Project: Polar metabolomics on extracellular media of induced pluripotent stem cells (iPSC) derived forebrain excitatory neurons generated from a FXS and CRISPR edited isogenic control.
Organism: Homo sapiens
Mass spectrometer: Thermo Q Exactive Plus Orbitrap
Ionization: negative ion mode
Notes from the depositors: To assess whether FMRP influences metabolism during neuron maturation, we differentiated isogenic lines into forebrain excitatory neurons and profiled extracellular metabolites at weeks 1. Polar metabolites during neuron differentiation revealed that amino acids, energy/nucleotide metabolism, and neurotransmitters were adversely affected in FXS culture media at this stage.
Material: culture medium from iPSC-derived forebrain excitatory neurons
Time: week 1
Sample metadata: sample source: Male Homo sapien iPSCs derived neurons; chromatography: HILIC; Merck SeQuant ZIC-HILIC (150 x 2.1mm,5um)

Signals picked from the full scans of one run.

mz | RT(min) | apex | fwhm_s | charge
296.127 | 3.60 | 5.2e4 | 21 | -
280.095 | 3.60 | 5.0e4 | 4 | -
265.085 | 3.60 | 4.4e4 | 19 | -
147.075 | 3.60 | 4.3e4 | 7 | -
262.085 | 3.60 | 4.3e4 | 4 | -
94.037 | 3.60 | 4.1e4 | 10 | -
219.052 | 3.60 | 3.9e4 | 9 | -
269.080 | 3.60 | 3.4e4 | 4 | -
270.100 | 3.60 | 3.4e4 | 4 | -
307.106 | 3.60 | 3.4e4 | 4 | -
312.122 | 3.60 | 3.2e4 | 4 | -
246.063 | 3.60 | 3.2e4 | 4 | -
267.111 | 3.60 | 3.1e4 | 4 | -
295.106 | 3.60 | 3.1e4 | 4 | -
297.122 | 3.60 | 3.0e4 | 4 | -
225.053 | 3.60 | 3.0e4 | 4 | -
287.126 | 3.60 | 2.9e4 | 7 | -
111.008 | 3.63 | 3.9e4 | 7 | -
151.025 | 3.63 | 3.9e4 | 6 | -
220.101 | 3.63 | 3.5e4 | 13 | -
263.077 | 3.65 | 7.7e4 | 30 | -
158.081 | 3.65 | 4.2e4 | 14 | -
115.014 | 3.68 | 1.5e5 | 36 | -
116.034 | 3.68 | 7.8e4 | 97 | -
164.065 | 3.68 | 7.7e4 | 117 | -
76.987 | 3.68 | 6.7e4 | 32 | -
162.041 | 3.68 | 6.4e4 | 29 | -
216.052 | 3.68 | 6.1e4 | 29 | -
168.041 | 3.68 | 5.7e4 | 43 | -
163.025 | 3.68 | 5.5e4 | 20 | -
85.003 | 3.68 | 3.9e4 | 6 | -
128.071 | 3.68 | 3.4e4 | 6 | -
250.094 | 3.68 | 2.9e4 | 4 | -
169.051 | 3.70 | 2.0e5 | 156 | -
93.044 | 3.70 | 1.9e5 | 22 | -
158.054 | 3.70 | 1.1e5 | 110 | -
131.043 | 3.70 | 9.0e4 | 64 | -
106.048 | 3.70 | 8.6e4 | 38 | -
106.036 | 3.70 | 7.4e4 | 12 | -
124.014 | 3.70 | 6.3e4 | 27 | -
206.068 | 3.70 | 6.3e4 | 80 | -
174.030 | 3.70 | 6.2e4 | 30 | -
96.044 | 3.70 | 6.2e4 | 117 | -
164.057 | 3.70 | 6.1e4 | 36 | -
139.061 | 3.70 | 6.1e4 | 39 | -
72.008 | 3.70 | 5.9e4 | 20 | -
199.098 | 3.70 | 5.5e4 | 38 | -
163.069 | 3.70 | 5.4e4 | 7 | -
123.038 | 3.70 | 5.3e4 | 12 | -
166.025 | 3.70 | 4.3e4 | 10 | -
167.045 | 3.70 | 3.2e4 | 6 | -
233.079 | 3.70 | 2.8e4 | 4 | -
204.052 | 3.72 | 5.3e4 | 9 | -
112.984 | 3.72 | 3.7e4 | 10 | -
208.097 | 3.75 | 1.1e5 | 213 | -
141.030 | 3.75 | 6.6e4 | 48 | -
145.059 | 3.75 | 5.8e4 | 41 | -
126.066 | 3.75 | 3.3e4 | 10 | -
344.130 | 3.75 | 3.6e4 | 12 | -
117.020 | 3.77 | 2.5e5 | 14 | -
116.927 | 3.77 | 2.4e5 | 146 | -
132.019 | 3.77 | 2.2e5 | 91 | -
166.050 | 3.77 | 1.9e5 | 17 | -
345.126 | 3.77 | 1.6e5 | 10 | 1
135.019 | 3.77 | 1.6e5 | 183 | -
176.046 | 3.77 | 1.6e5 | 116 | -
153.030 | 3.77 | 1.1e5 | 133 | -
212.057 | 3.77 | 9.8e4 | 128 | -
108.044 | 3.77 | 9.6e4 | 123 | -
84.019 | 3.77 | 9.2e4 | 83 | -
215.068 | 3.77 | 8.3e4 | 116 | -
125.071 | 3.77 | 8.2e4 | 17 | -
174.041 | 3.77 | 8.1e4 | 62 | -
126.030 | 3.77 | 8.0e4 | 49 | -
187.098 | 3.77 | 7.3e4 | 96 | -
186.041 | 3.77 | 7.2e4 | 80 | -
131.060 | 3.77 | 6.9e4 | 29 | -
73.016 | 3.77 | 6.9e4 | 84 | -
121.003 | 3.77 | 6.5e4 | 29 | -
176.065 | 3.77 | 6.3e4 | 43 | -
92.013 | 3.77 | 6.3e4 | 35 | -
119.048 | 3.77 | 6.2e4 | 10 | -
180.041 | 3.77 | 6.0e4 | 51 | -
122.060 | 3.77 | 5.6e4 | 16 | -
124.059 | 3.77 | 5.6e4 | 14 | -
147.075 | 3.77 | 5.4e4 | 12 | -
244.120 | 3.77 | 5.4e4 | 39 | -
201.041 | 3.77 | 4.9e4 | 36 | -
256.084 | 3.77 | 4.8e4 | 46 | -
160.087 | 3.77 | 4.8e4 | 9 | -
107.039 | 3.77 | 4.7e4 | 6 | -
203.076 | 3.77 | 4.7e4 | 7 | -
148.014 | 3.77 | 4.2e4 | 12 | -
285.111 | 3.77 | 4.1e4 | 7 | -
85.039 | 3.77 | 4.0e4 | 9 | -
188.065 | 3.77 | 4.0e4 | 7 | -
163.050 | 3.77 | 3.8e4 | 7 | -
192.041 | 3.77 | 3.8e4 | 7 | -
243.063 | 3.77 | 3.1e4 | 4 | -
138.055 | 3.80 | 1.1e5 | 20 | -
165.018 | 3.80 | 3.9e4 | 10 | -
230.041 | 3.80 | 3.5e4 | 12 | -
137.009 | 3.82 | 4.4e4 | 7 | -
100.998 | 3.84 | 1.2e5 | 33 | -
97.003 | 3.84 | 1.2e5 | 49 | -
106.044 | 3.84 | 1.1e5 | 14 | -
170.072 | 3.84 | 7.4e4 | 70 | -
153.066 | 3.84 | 6.0e4 | 6 | -
84.044 | 3.84 | 5.8e4 | 27 | -
129.045 | 3.84 | 5.4e4 | 30 | -
136.039 | 3.84 | 5.0e4 | 20 | -
134.059 | 3.84 | 4.5e4 | 10 | -
181.072 | 3.84 | 4.3e4 | 7 | -
228.052 | 3.84 | 4.2e4 | 10 | -
198.041 | 3.84 | 3.7e4 | 7 | -
164.034 | 3.84 | 3.6e4 | 7 | -
224.104 | 3.87 | 1.3e5 | 26 | 1
92.032 | 3.87 | 1.1e5 | 114 | -
259.055 | 3.89 | 5.6e4 | 14 | -
188.939 | 3.89 | 3.5e4 | 19 | -
170.081 | 3.89 | 3.2e4 | 9 | -
139.006 | 3.89 | 2.9e4 | 7 | -
255.089 | 3.92 | 6.9e4 | 28 | -
79.956 | 3.92 | 4.7e4 | 20 | -
86.939 | 3.92 | 3.6e4 | 7 | -
166.025 | 3.92 | 3.3e4 | 7 | -
144.066 | 3.94 | 1.5e5 | 56 | -
216.052 | 3.94 | 4.7e4 | 19 | -
143.070 | 3.94 | 4.2e4 | 14 | -
155.070 | 3.94 | 3.2e4 | 6 | -
158.081 | 3.94 | 3.1e4 | 13 | -
106.036 | 3.96 | 7.5e4 | 9 | -
113.023 | 3.96 | 6.0e4 | 58 | -
171.030 | 3.96 | 5.1e4 | 25 | -
137.939 | 3.96 | 5.0e4 | 32 | -
205.092 | 3.96 | 4.8e4 | 45 | -
151.039 | 3.96 | 3.1e4 | 6 | -
119.048 | 3.99 | 4.8e4 | 19 | -
123.038 | 3.99 | 4.7e4 | 14 | -
188.046 | 3.99 | 4.3e4 | 20 | -
163.050 | 3.99 | 4.0e4 | 10 | -
117.020 | 4.01 | 1.9e5 | 15 | -
215.104 | 4.01 | 7.3e4 | 39 | -
136.990 | 4.01 | 6.1e4 | 17 | -
208.062 | 4.01 | 5.9e4 | 16 | -
190.081 | 4.01 | 5.0e4 | 33 | -
112.998 | 4.01 | 4.0e4 | 6 | -
334.896 | 4.01 | 3.4e4 | 57 | -
188.065 | 4.01 | 3.0e4 | 6 | -
261.111 | 4.01 | 3.0e4 | 6 | -
228.100 | 4.01 | 2.9e4 | 19 | -
138.030 | 4.04 | 2.4e5 | 133 | -
199.073 | 4.04 | 1.7e5 | 114 | -
106.044 | 4.04 | 8.8e4 | 23 | -
123.066 | 4.04 | 8.7e4 | 23 | -
151.070 | 4.04 | 6.2e4 | 67 | -
149.071 | 4.04 | 5.7e4 | 7 | -
176.093 | 4.04 | 5.6e4 | 48 | -
124.059 | 4.04 | 4.1e4 | 6 | -
168.077 | 4.04 | 4.1e4 | 6 | -
127.014 | 4.04 | 4.0e4 | 15 | -
192.041 | 4.04 | 3.4e4 | 16 | -
84.044 | 4.06 | 4.8e4 | 20 | -
205.109 | 4.06 | 3.3e4 | 6 | -
228.932 | 4.09 | 9.7e4 | 73 | -
175.025 | 4.09 | 4.8e4 | 7 | -
160.087 | 4.09 | 4.4e4 | 23 | -
174.086 | 4.09 | 4.4e4 | 10 | -
198.042 | 4.09 | 4.1e4 | 7 | -
83.032 | 4.09 | 4.1e4 | 9 | -
189.089 | 4.11 | 7.9e4 | 74 | -
72.008 | 4.11 | 5.5e4 | 9 | -
109.051 | 4.11 | 5.4e4 | 10 | -
181.072 | 4.11 | 4.3e4 | 12 | -
103.029 | 4.11 | 4.3e4 | 10 | -
207.052 | 4.11 | 4.1e4 | 7 | -
80.010 | 4.11 | 3.4e4 | 6 | -
260.115 | 4.11 | 2.9e4 | 9 | -
100.984 | 4.13 | 7.1e4 | 87 | -
134.894 | 4.13 | 4.5e4 | 12 | -
164.034 | 4.13 | 3.7e4 | 6 | -
163.025 | 4.13 | 3.3e4 | 9 | -
139.006 | 4.16 | 4.0e4 | 7 | -
206.046 | 4.18 | 8.3e4 | 84 | -
154.946 | 4.18 | 4.1e4 | 12 | -
71.012 | 4.18 | 3.5e4 | 10 | -
167.107 | 4.18 | 3.1e4 | 7 | -
117.020 | 4.21 | 2.2e5 | 6 | -
162.959 | 4.21 | 1.4e5 | 80 | -
107.031 | 4.21 | 4.7e4 | 17 | -
217.109 | 4.21 | 4.4e4 | 7 | -
156.066 | 4.21 | 3.6e4 | 10 | -
184.097 | 4.21 | 3.5e4 | 10 | -
148.014 | 4.21 | 3.4e4 | 7 | -
178.081 | 4.21 | 3.2e4 | 6 | -
312.011 | 4.23 | 6.2e4 | 75 | -
141.020 | 4.23 | 5.3e4 | 15 | -
103.039 | 4.23 | 4.9e4 | 15 | -
79.956 | 4.23 | 4.3e4 | 13 | -
99.055 | 4.23 | 3.9e4 | 7 | -
